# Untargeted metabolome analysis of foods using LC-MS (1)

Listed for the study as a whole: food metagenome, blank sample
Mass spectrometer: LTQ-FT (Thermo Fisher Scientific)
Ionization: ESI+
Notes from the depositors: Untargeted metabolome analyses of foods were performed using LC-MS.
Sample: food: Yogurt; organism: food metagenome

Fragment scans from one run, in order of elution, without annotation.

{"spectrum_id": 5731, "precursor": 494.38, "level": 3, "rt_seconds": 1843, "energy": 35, "x": [477.4258,476.3147,466.4225,458.3589,449.2720,433.2227,407.3920,381.3841,379.3092,363.1675,357.3326,339.2422,251.2376], "I": [28,100,22,4,3,5,8,17,8,8,2,16,5]}

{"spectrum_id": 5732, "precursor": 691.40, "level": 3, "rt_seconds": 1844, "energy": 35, "x": [674.3704,673.2904,656.4127,545.2424,528.2662,527.3021,501.4280,444.3134,429.2390,426.3180,412.3113,358.1318,316.1553,245.2428], "I": [26,100,23,68,14,98,14,54,14,10,8,15,21,10]}

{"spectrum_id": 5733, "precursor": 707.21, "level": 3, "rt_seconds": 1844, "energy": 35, "x": [699.1735,698.2153,693.2087,675.2530,666.2672,660.9174,658.0622,657.4407,608.0192,577.1534,568.1281,557.7767,545.1746,509.5613], "I": [6,20,37,100,6,4,6,12,7,22,10,6,5,7]}

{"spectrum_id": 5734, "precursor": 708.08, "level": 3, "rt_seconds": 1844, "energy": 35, "x": [698.7059,693.6395,685.7241,676.1021,675.4079,667.1026,666.4039,661.7219,658.5722,657.8676,607.9553,577.3218,568.4082,558.1717], "I": [54,51,5,30,100,11,7,6,7,17,13,52,17,9]}

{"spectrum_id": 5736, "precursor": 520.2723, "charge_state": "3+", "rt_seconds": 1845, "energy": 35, "x": [707.2135,602.5540,601.8948,500.9553,471.6763,462.5159,357.1960], "I": [100,5,11,4,9,8,2]}

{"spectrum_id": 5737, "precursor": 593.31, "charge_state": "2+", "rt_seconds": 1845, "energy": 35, "x": [1039.6650,1038.5481,938.5745,937.5425,809.5883,738.4261,692.4330,691.4360,673.3518,584.9715,584.1669,575.5829,495.4455,494.3980], "I": [9,14,11,17,11,7,27,91,9,14,87,17,18,100]}

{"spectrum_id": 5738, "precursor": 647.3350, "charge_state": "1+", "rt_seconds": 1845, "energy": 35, "x": [630.4089,629.3942,612.3981,611.3508,594.4276,516.2322,499.3741,498.2900,481.3084,448.3520,430.3336,429.2258,411.3113,347.2444], "I": [11,100,7,10,4,35,6,19,3,21,11,13,11,7]}

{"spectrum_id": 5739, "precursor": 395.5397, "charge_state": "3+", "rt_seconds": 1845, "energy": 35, "x": [519.9402,510.8365,494.3869,489.3244,469.3272,383.9239,378.1059,374.4476,351.3122,346.6371,337.3038], "I": [16,4,3,6,4,100,6,5,3,4,4]}

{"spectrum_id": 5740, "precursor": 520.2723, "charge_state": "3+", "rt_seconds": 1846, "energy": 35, "x": [708.7098,708.0425,707.2405,602.9938,602.0928,559.4288,501.0432,471.8372,462.5349,357.2889], "I": [2,14,100,2,19,2,5,12,8,3]}

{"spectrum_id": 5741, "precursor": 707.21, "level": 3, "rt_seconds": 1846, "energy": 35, "x": [698.2381,693.2365,675.1696,666.1672,661.3235,658.4635,657.6348,577.5533,576.9195,576.1994,568.1083,558.0566,545.1094,527.5355], "I": [27,30,100,12,8,6,13,9,19,7,9,7,8,5]}

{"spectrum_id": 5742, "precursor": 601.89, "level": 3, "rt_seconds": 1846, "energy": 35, "x": [594.0085,593.2885,588.0464,579.6470,569.9951,561.1566,553.0786,544.0550,521.3799,494.9482,472.3646,471.7259,463.1312,428.4339], "I": [25,100,50,31,89,40,23,35,18,17,46,32,59,19]}

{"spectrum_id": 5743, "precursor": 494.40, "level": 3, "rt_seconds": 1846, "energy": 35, "x": [477.4461,476.3635,467.5536,466.4905,459.4408,449.3758,407.3260,381.2840,379.3621,363.1712,357.2012,339.3062], "I": [27,100,3,21,7,2,11,9,5,9,5,7]}

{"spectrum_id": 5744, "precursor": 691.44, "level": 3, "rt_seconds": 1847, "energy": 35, "x": [674.4208,673.3812,656.5568,655.7137,545.3653,527.2591,510.3846,501.3940,444.2230,429.2829,416.2875,376.2672,358.3343,248.0666], "I": [19,100,14,8,69,85,7,7,48,31,12,19,7,7]}

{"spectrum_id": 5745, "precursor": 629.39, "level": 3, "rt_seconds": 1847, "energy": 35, "x": [612.4453,611.3709,594.4403,593.4824,498.4611,481.3076,480.2188,430.4081,411.2927,394.2526,370.3420,347.2828,329.1967,266.1743], "I": [35,70,22,6,16,7,15,100,15,9,7,10,8,8]}

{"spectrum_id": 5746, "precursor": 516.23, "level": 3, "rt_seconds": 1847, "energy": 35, "x": [499.2639,498.2302,481.1598,480.2943,464.2675,454.2310,317.1868,300.4066,287.3346,266.2174,216.0151,199.1741,198.1329,183.0451], "I": [30,100,13,5,5,9,25,5,4,3,9,5,4,4]}

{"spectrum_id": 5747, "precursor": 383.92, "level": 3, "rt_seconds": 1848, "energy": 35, "x": [374.6950,373.1634,372.2771,368.9355,346.7967,345.7230,340.9345,339.8954,335.2963,329.4819,328.6779,325.9125,320.1721,247.6426], "I": [17,15,55,71,18,61,54,36,89,6,100,32,47,12]}

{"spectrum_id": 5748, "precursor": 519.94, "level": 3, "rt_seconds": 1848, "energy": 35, "x": [510.9621,505.9474,502.3433,498.0167,496.9368,475.7363,471.9024,464.2636,462.5018,451.5060,437.3033,405.5237,403.3499,398.4409], "I": [100,6,17,7,2,2,3,6,4,4,5,4,3,2]}

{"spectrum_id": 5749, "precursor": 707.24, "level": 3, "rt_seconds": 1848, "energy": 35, "x": [698.5955,697.8762,693.6647,693.0567,689.6487,675.6541,675.0314,666.5554,657.7505,607.5031,577.0995,568.0917,545.0563,509.4374], "I": [32,21,22,22,8,63,100,18,24,20,48,22,12,8]}

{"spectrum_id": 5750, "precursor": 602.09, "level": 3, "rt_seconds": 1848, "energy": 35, "x": [594.0347,593.0512,588.4761,570.1697,556.1791,552.6789,544.1074,538.4916,503.6423,495.0229,472.9570,472.2375,463.9300,463.1407], "I": [16,94,29,100,18,29,28,16,16,13,14,43,17,28]}

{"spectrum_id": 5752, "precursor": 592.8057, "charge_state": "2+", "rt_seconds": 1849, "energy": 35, "x": [1039.6479,1038.6128,938.5401,937.5624,809.4957,738.5200,692.4700,691.4235,584.9555,584.1562,575.5266,520.0969,495.3783,494.3630], "I": [11,16,8,20,11,9,27,89,17,61,15,13,21,100]}

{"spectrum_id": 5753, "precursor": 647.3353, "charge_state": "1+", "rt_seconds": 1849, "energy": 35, "x": [630.3216,629.3403,612.2927,611.3676,516.3310,499.4566,498.3066,448.2336,430.3132,429.1867,411.2217,394.1901,347.2648,230.1293], "I": [8,100,8,14,35,4,20,21,10,13,13,4,4,4]}

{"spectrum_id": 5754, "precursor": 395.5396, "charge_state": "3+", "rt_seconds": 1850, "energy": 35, "x": [519.9294,510.9807,494.4332,489.3575,469.3766,383.9496,378.1681,374.3847,346.6369,337.2031], "I": [13,4,3,4,3,100,5,3,2,4]}

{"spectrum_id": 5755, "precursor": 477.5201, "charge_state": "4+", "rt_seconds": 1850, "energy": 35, "x": [796.2148,630.7958,593.4680,592.5544,586.5798,583.2907,575.2584,569.1907,554.7968,531.2697,468.9006], "I": [25,3,3,100,18,3,5,3,15,29,5]}

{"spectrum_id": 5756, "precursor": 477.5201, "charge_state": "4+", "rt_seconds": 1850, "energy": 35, "x": [796.3091,592.6633,586.8101,583.2699,575.2441,569.3812,554.9212,531.3140,469.0719], "I": [17,100,13,3,2,3,10,28,3]}

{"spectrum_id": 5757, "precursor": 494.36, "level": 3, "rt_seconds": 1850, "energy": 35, "x": [477.4187,476.3206,466.3767,459.4373,449.0497,433.3655,407.5013,389.2684,381.3170,379.2622,363.1777,357.3484,339.3223,251.1138], "I": [52,100,23,7,4,7,6,4,20,9,21,6,15,6]}

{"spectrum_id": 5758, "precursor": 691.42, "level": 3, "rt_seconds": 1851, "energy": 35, "x": [674.5404,673.3961,655.8943,605.1689,594.2089,545.3897,527.3246,509.4815,499.9753,447.0848,444.3355,429.2292,426.3712,245.2283], "I": [29,99,10,6,7,66,100,6,6,12,75,20,13,8]}

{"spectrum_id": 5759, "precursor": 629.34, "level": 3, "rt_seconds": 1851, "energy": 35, "x": [612.4218,611.3058,594.3465,585.3868,498.4618,481.3768,480.1445,430.2911,413.2760,411.2767,370.3589,347.2106,329.3929,266.2408], "I": [42,82,27,7,18,6,19,100,9,7,7,13,6,8]}

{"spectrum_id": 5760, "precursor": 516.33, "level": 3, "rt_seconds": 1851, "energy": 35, "x": [499.2611,498.2880,481.2885,480.4667,388.1761,370.2073,358.1690,317.1927,301.3113,299.9619,287.2397,266.4557,230.1759,216.2177], "I": [23,100,18,13,6,4,3,35,2,3,5,3,4,4]}

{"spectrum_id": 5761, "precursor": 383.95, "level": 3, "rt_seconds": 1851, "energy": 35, "x": [372.8856,372.2477,369.3831,368.7703,363.7067,347.3408,346.7300,345.6859,340.9997,339.9023,335.3460,329.4431,328.7371,320.3021], "I": [10,72,22,41,15,18,12,32,37,29,100,16,62,39]}

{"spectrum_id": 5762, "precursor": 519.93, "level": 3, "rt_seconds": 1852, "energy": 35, "x": [511.5291,510.8599,505.9258,502.3602,501.6990,498.1053,494.3069,476.2977,471.3181,464.5158,462.4143,444.2339,427.4048,398.7346], "I": [26,100,6,8,8,7,16,7,6,5,11,4,5,5]}

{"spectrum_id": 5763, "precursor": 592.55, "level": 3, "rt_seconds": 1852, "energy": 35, "x": [583.3376,577.7932,554.9772,531.1750,525.1400], "I": [3,3,2,100,11]}

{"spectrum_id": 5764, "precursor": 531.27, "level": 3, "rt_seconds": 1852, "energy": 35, "x": [521.7081,520.2520,519.4624,516.0776,511.2383,507.1642,502.3654,498.7689,493.8788,487.4860,468.9462,465.4876,214.9602,171.0595], "I": [86,25,77,72,53,21,100,44,36,32,22,55,21,24]}

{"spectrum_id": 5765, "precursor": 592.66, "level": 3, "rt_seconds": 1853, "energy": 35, "x": [583.1815,531.2684,525.2047], "I": [3,100,9]}

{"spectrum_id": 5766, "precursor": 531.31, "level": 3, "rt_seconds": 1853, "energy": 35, "x": [521.8365,519.4910,516.9493,516.2763,514.4727,510.0991,501.6871,498.8787,493.0895,487.8608,484.4822,443.7358,344.2681,199.1223], "I": [100,78,23,41,20,11,10,21,14,23,15,19,10,15]}

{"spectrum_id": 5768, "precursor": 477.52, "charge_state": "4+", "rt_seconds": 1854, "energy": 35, "x": [796.2101,630.9986,593.4753,592.5133,586.6013,583.2562,575.2435,569.3943,554.9482,548.7597,531.1885,525.3475,468.8377], "I": [18,4,3,100,18,4,3,4,11,2,31,3,5]}

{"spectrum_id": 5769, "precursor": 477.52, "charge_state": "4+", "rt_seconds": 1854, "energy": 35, "x": [796.7853,796.0328,592.6425,586.5693,583.3769,575.3177,554.9880,548.9473,531.2874,469.0757], "I": [8,8,100,18,2,4,12,2,27,3]}

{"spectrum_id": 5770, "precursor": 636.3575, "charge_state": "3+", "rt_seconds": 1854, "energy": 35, "x": [888.3807,863.1948,862.3222,853.7097,832.2518,831.4941,796.3539,744.8074,740.0416,732.5995,592.6164,575.3197,569.5135,531.3477], "I": [71,12,58,14,14,11,50,36,15,26,27,100,22,54]}

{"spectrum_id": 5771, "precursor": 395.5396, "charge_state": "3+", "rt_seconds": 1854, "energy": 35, "x": [519.9026,510.9183,494.3736,489.3753,469.3655,384.9234,383.9713,378.1509,374.5968,351.3080,346.7021,337.1975], "I": [15,4,3,4,3,2,100,7,4,2,4,4]}

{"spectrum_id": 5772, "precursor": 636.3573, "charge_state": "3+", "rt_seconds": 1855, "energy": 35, "x": [888.2995,862.2979,853.6158,831.8259,796.3202,744.4553,739.8493,733.1025,732.4913,592.4223,586.5594,575.2573,569.6074,531.2364], "I": [64,82,14,18,62,65,35,13,19,30,12,100,27,46]}

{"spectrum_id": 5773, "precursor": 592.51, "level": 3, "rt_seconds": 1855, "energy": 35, "x": [531.2086,525.1959], "I": [100,10]}

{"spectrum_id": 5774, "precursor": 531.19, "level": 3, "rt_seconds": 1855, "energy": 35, "x": [521.8762,519.5220,516.0061,513.4911,510.8130,501.9225,498.8852,487.2736,482.4988,475.8538,428.0671,305.5476,294.1832,199.0988], "I": [60,100,81,21,26,55,64,23,27,28,19,24,24,21]}

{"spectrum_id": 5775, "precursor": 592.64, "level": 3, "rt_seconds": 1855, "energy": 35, "x": [583.3897,531.2274,525.3295], "I": [2,100,11]}

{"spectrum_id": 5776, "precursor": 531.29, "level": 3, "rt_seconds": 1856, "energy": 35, "x": [521.9811,519.7347,517.8190,516.8417,515.8596,510.4202,506.2544,493.5342,487.7267,478.7388,465.8300,454.8492,293.6028,199.1125], "I": [56,100,13,37,64,21,34,16,22,36,27,48,13,52]}

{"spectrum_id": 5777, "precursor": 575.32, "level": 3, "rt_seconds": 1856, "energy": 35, "x": [563.5839,557.5089,531.2955,526.1939,525.3234,522.2460,516.5556,502.4792,493.5797,487.7122,450.3927,444.4258,404.9602,246.3857], "I": [19,4,100,3,25,11,4,5,8,3,4,14,6,3]}

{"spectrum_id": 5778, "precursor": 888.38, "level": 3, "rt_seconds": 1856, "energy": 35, "x": [853.1497,817.8610,811.7977,797.2570,796.3007,788.0470,787.1838,699.4894,680.1044,631.6727], "I": [3,2,3,7,100,2,11,3,3,2]}

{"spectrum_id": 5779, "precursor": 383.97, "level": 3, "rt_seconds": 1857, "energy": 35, "x": [378.1171,374.1771,372.4849,369.0112,362.9796,347.0168,345.5372,340.9485,339.9865,335.2086,328.7666,320.3788,319.7554,247.5836], "I": [21,20,74,42,12,14,21,43,51,47,100,19,14,13]}

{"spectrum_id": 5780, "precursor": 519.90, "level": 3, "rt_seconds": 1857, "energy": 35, "x": [511.1053,502.1289,497.9343,494.3146,488.3437,476.2775,460.9281,454.4058,452.0429,438.8075,432.4191,297.0422,245.1947,171.1179], "I": [100,8,4,4,5,14,7,9,3,3,8,2,3,3]}

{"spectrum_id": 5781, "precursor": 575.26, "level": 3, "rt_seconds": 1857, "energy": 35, "x": [563.5369,560.2162,557.5212,538.2797,532.0919,531.2368,525.2635,521.7203,510.4973,469.2682,444.4227,405.5632,396.2687,388.2999], "I": [18,6,5,2,2,100,45,24,8,5,12,2,3,3]}

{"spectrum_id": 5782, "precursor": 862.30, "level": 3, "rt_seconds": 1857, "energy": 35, "x": [854.1274,853.5233,844.7352,836.3725,808.4345,805.6724,804.6953,796.1763,787.1549,765.1029,754.5589,689.8149,444.3874,427.4139], "I": [16,26,75,17,18,12,19,100,16,15,9,22,26,15]}

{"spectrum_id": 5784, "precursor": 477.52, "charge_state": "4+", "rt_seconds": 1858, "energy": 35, "x": [796.3486,631.0643,592.6331,586.6243,583.2894,575.4665,554.9432,531.2988,469.0776], "I": [15,3,100,16,3,4,9,27,2]}

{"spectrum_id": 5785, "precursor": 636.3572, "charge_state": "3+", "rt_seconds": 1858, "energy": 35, "x": [888.7383,888.0815,863.1437,862.3743,853.7082,831.8166,796.2518,744.7357,740.5334,732.7476,592.5165,575.2899,569.5482,531.3405], "I": [35,39,13,60,20,22,47,21,13,35,23,100,33,62]}

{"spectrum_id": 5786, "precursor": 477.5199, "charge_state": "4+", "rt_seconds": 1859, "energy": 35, "x": [796.2393,630.9691,592.5217,586.5238,583.2122,575.1633,554.9101,548.8958,531.1748,468.9369], "I": [18,4,100,13,2,4,14,2,29,3]}

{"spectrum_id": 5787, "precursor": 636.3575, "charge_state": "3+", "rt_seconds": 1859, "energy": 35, "x": [888.3144,862.2954,853.4448,796.3041,744.8951,744.2238,739.8232,732.6631,595.6837,592.5506,575.2163,569.5371,531.1786,525.2196], "I": [91,84,15,73,26,25,31,46,10,23,100,35,68,13]}

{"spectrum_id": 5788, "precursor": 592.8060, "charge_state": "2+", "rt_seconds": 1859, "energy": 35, "x": [1038.5481,938.6187,937.5752,828.4683,809.5841,738.5287,692.4758,691.4141,584.1308,575.9093,575.2781,531.4256,495.3055,494.3284], "I": [21,11,25,12,12,12,25,100,69,14,13,14,20,98]}

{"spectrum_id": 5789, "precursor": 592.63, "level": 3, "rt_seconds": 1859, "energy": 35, "x": [583.1429,531.2206,525.3769], "I": [3,100,13]}

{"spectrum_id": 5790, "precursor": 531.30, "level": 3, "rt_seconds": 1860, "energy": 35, "x": [521.8542,519.7092,515.8076,513.7560,510.3190,499.1017,493.3279,487.5314,477.0163,476.3054,467.8088,450.9070,441.4099,199.0292], "I": [63,100,42,30,73,42,85,56,30,44,26,75,33,28]}

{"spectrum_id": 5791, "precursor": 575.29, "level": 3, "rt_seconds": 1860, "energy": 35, "x": [563.9445,560.2346,553.1035,534.2361,531.9074,531.2036,526.6548,525.3044,521.9281,516.8594,504.9626,469.0325,445.1718,444.3577], "I": [14,6,5,6,16,100,3,33,18,3,3,6,5,7]}

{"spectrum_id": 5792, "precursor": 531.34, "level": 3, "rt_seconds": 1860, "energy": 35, "x": [521.8375,516.9249,513.4985,502.0836,499.1749,497.3928,493.6241,481.3828,480.7404,451.6559,450.8777,404.3544,293.8992,171.0619], "I": [100,9,17,16,17,19,22,11,10,6,30,7,10,8]}

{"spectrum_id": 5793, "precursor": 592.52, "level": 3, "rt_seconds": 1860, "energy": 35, "x": [583.2122,531.1626,525.1946], "I": [5,100,12]}

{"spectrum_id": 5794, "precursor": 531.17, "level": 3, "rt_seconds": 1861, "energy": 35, "x": [521.7745,520.9501,519.3326,517.8411,516.4271,510.4814,504.7575,499.1698,497.3839,476.4700,452.8335,448.5156,432.1362,226.1526], "I": [100,18,23,27,42,69,15,85,45,43,17,19,10,25]}

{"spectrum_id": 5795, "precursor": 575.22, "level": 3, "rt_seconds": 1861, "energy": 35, "x": [563.4165,531.1858,525.2338,521.9360,510.9682,510.3641,493.5163,487.3467,445.4718,444.3591,427.3099,246.0226], "I": [8,100,24,6,3,3,11,3,3,7,2,3]}

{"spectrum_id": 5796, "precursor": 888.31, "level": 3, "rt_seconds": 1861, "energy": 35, "x": [874.5103,796.2741,787.2610], "I": [2,100,11]}

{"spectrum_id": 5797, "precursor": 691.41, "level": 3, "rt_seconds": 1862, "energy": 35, "x": [674.3045,673.3776,656.2659,545.2785,528.0662,527.3415,510.4579,444.2957,429.2209,426.1039,417.5905,382.0700,311.2000,248.1376], "I": [19,100,14,49,9,68,12,44,14,5,6,9,6,6]}

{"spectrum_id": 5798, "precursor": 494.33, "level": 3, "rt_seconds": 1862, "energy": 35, "x": [477.3860,476.4470,466.5345,459.4774,458.3270,449.1728,407.3028,392.2920,381.2502,379.1526,363.3115,339.2533,322.4298,251.3810], "I": [39,100,23,5,9,7,9,4,14,9,13,8,3,5]}

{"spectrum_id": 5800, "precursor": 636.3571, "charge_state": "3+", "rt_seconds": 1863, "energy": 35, "x": [1908.1793,889.1843,888.2775,863.1359,862.3235,853.4707,831.8212,796.3068,732.7144,592.7335,575.3204,569.6533,531.3221,525.2946], "I": [16,17,76,14,68,13,22,67,41,23,100,46,62,13]}

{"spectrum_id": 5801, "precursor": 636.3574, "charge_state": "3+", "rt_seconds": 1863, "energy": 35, "x": [888.2930,862.2835,853.4749,831.7187,796.2674,744.3618,739.8362,732.6698,592.5063,586.5392,575.2283,569.4882,531.2352,525.2589], "I": [79,65,14,24,57,26,19,29,27,11,100,41,49,9]}

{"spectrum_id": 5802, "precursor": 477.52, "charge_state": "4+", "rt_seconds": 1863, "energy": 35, "x": [796.7220,796.0783,592.6442,586.7047,583.2947,575.2576,555.6148,554.8926,548.8362,531.3380,469.0089], "I": [9,8,100,14,2,2,2,10,2,26,4]}

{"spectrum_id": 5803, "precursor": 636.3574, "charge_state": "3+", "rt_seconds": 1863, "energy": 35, "x": [1909.2753,889.2390,888.3493,862.7692,862.0641,853.9496,831.8072,797.2004,796.2765,732.7106,593.0389,575.3422,569.6375,531.4197], "I": [11,17,52,32,31,18,23,13,35,30,14,100,28,52]}

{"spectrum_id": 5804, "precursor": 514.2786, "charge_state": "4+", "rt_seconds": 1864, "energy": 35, "x": [1983.3815,1961.8894,1885.5194,1874.3253,796.7352,796.0013,641.7593,635.7481,632.2502,620.1842,604.0483,538.0383,505.8412,494.3792], "I": [2,2,4,4,5,5,100,18,4,2,10,4,3,3]}

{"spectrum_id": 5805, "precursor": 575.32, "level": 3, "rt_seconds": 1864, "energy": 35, "x": [563.5322,562.8480,558.4297,533.1790,532.2707,531.2949,525.9452,525.3214,522.0236,519.4816,497.8762,493.4730,444.3570,427.2103], "I": [6,8,2,3,3,100,8,31,19,7,2,8,8,3]}

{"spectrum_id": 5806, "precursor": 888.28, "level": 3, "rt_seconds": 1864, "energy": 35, "x": [874.3774,797.2191,796.2912,787.9341,787.0919,697.4352,640.5207], "I": [3,4,100,9,4,5,2]}

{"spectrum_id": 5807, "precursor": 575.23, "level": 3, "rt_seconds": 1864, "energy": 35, "x": [563.5766,534.0491,532.2729,531.2109,525.7852,525.1777,521.8489,493.6834,484.3869,468.9724,445.2031,444.2563,427.2488,246.1569], "I": [15,2,4,100,3,27,9,8,2,3,2,10,2,3]}

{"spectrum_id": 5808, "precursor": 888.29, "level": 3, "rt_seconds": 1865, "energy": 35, "x": [866.2853,844.6323,801.0830,796.6662,796.0577,789.1783,787.4538,782.3738,774.2060,765.1231,752.6370,723.5252,719.1917,640.2984], "I": [4,4,3,59,100,3,23,3,6,3,3,4,3,5]}

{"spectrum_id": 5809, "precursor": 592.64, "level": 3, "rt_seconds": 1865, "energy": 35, "x": [583.3778,531.2661,525.2668], "I": [4,100,9]}

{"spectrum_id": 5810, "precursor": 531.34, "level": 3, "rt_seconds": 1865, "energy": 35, "x": [521.9130,519.7554,516.6025,514.0861,505.2571,504.2230,493.7365,489.3738,488.0438,465.8933,465.1060,455.3251,202.9829,199.0107], "I": [100,38,92,32,42,39,32,29,36,28,49,77,42,20]}

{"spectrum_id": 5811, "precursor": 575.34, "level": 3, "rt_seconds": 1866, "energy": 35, "x": [563.6346,554.7774,548.2355,531.9153,531.2059,526.1454,525.2346,521.8447,516.4511,502.0416,487.3315,477.9578,445.5679,444.3713], "I": [9,3,10,20,100,7,28,4,3,7,4,3,5,10]}

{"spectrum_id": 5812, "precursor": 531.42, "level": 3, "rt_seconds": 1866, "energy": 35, "x": [522.1299,519.5575,518.9573,516.7171,507.7162,504.3202,499.2812,488.1020,486.4402,468.1833,454.5634,199.6978,198.8876,171.0988], "I": [100,10,14,25,17,9,10,36,7,9,25,8,16,19]}

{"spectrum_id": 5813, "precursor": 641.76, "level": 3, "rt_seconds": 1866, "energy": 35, "x": [632.3503,629.5737,626.8583,620.3727,614.2672,605.3518,603.8400,598.0193,531.1747,333.3149,332.1409,303.9020,268.2424,218.9760], "I": [59,9,19,100,8,11,31,28,16,12,90,8,10,14]}

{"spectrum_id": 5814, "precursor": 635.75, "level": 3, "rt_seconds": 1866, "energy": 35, "x": [626.4067,623.8847,621.2032,617.4903,614.2719,597.9186,590.5252,575.6967,564.8437,554.2529,526.1066,332.3150,304.1041,219.0686], "I": [100,28,50,18,62,89,56,24,24,23,12,92,16,13]}

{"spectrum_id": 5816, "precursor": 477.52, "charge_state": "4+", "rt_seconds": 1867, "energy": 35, "x": [797.1262,796.2651,630.9239,592.6807,586.7278,583.2906,575.3024,569.5012,554.9723,531.2949,469.0956], "I": [2,17,3,100,17,4,5,3,13,28,4]}

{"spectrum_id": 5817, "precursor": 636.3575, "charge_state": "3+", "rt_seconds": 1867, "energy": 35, "x": [889.2938,888.2900,863.3232,862.3989,853.7554,831.7501,797.2469,796.3467,732.6433,592.6026,575.4260,569.7225,531.3858,444.4359], "I": [24,53,12,52,11,12,13,41,28,23,100,27,53,9]}

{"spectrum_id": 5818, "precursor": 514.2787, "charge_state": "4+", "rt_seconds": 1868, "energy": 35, "x": [1984.1393,1974.9508,1972.0463,1929.0115,1799.1429,796.3076,642.6627,641.7077,635.7742,632.1968,604.0024,538.0781,505.8702,494.1483], "I": [3,4,7,3,3,7,2,100,14,2,11,7,3,4]}

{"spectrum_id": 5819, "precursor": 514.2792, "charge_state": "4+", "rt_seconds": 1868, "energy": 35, "x": [1993.8851,1989.8645,1979.2478,1974.6649,1944.8229,796.2447,642.3529,641.5847,635.6838,632.3111,603.9532,597.9159,537.8610,494.2366], "I": [6,3,5,4,3,12,3,100,16,3,9,3,6,3]}

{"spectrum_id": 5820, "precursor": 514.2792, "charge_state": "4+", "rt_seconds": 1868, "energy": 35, "x": [1930.3099,1882.6466,796.7420,796.1000,641.7895,635.8702,632.3135,604.0655,537.9002,505.7606,494.1946], "I": [2,4,5,6,100,15,2,8,4,4,4]}

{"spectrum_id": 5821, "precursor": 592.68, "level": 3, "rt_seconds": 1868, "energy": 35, "x": [583.3754,531.3007,525.4128], "I": [5,100,10]}

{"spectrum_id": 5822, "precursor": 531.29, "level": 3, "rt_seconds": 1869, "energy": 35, "x": [522.1398,520.1666,519.2800,515.9750,513.6226,510.4495,502.5754,499.0240,493.5616,487.5208,483.9260,475.8049,455.4406,199.0826], "I": [30,18,73,100,33,41,23,26,22,22,17,23,44,29]}

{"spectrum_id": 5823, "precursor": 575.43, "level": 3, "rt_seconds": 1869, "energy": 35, "x": [563.7508,561.1821,542.7984,537.4595,531.3524,527.4228,525.3969,522.8214,521.7753,469.7581,445.2967,444.3465,426.4107,181.0457], "I": [12,5,3,3,100,3,43,2,8,3,4,14,3,2]}

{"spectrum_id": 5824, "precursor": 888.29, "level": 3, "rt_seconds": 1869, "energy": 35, "x": [874.8893,831.1704,808.7267,797.7831,796.7112,796.0803,787.9803,787.1523,783.5274,747.8905,697.0742,693.3090,640.3861,627.7134], "I": [4,4,5,2,46,100,5,17,3,2,5,3,5,3]}

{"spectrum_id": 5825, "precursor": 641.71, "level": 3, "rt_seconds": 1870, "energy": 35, "x": [632.2439,629.7045,626.6772,620.9954,620.3674,614.2730,608.2171,597.9459,575.9366,569.8121,531.1453,332.2428,268.2639,219.0023], "I": [37,16,30,8,66,28,9,7,8,8,14,100,9,26]}

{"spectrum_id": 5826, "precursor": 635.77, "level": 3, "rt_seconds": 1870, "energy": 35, "x": [626.9141,626.1897,623.2377,617.4856,614.8067,614.1785,607.1484,601.9697,588.2302,569.9479,496.6505,332.2952,325.0135,304.0062], "I": [26,34,9,27,35,100,9,9,11,13,12,49,12,16]}

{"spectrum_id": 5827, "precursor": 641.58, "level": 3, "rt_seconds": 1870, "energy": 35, "x": [632.3110,629.8259,626.5927,624.1188,620.1782,614.2995,605.0631,604.0525,597.6146,568.9013,531.1449,332.2769,268.1607,219.1260], "I": [93,27,39,16,64,25,16,27,10,24,15,100,12,19]}
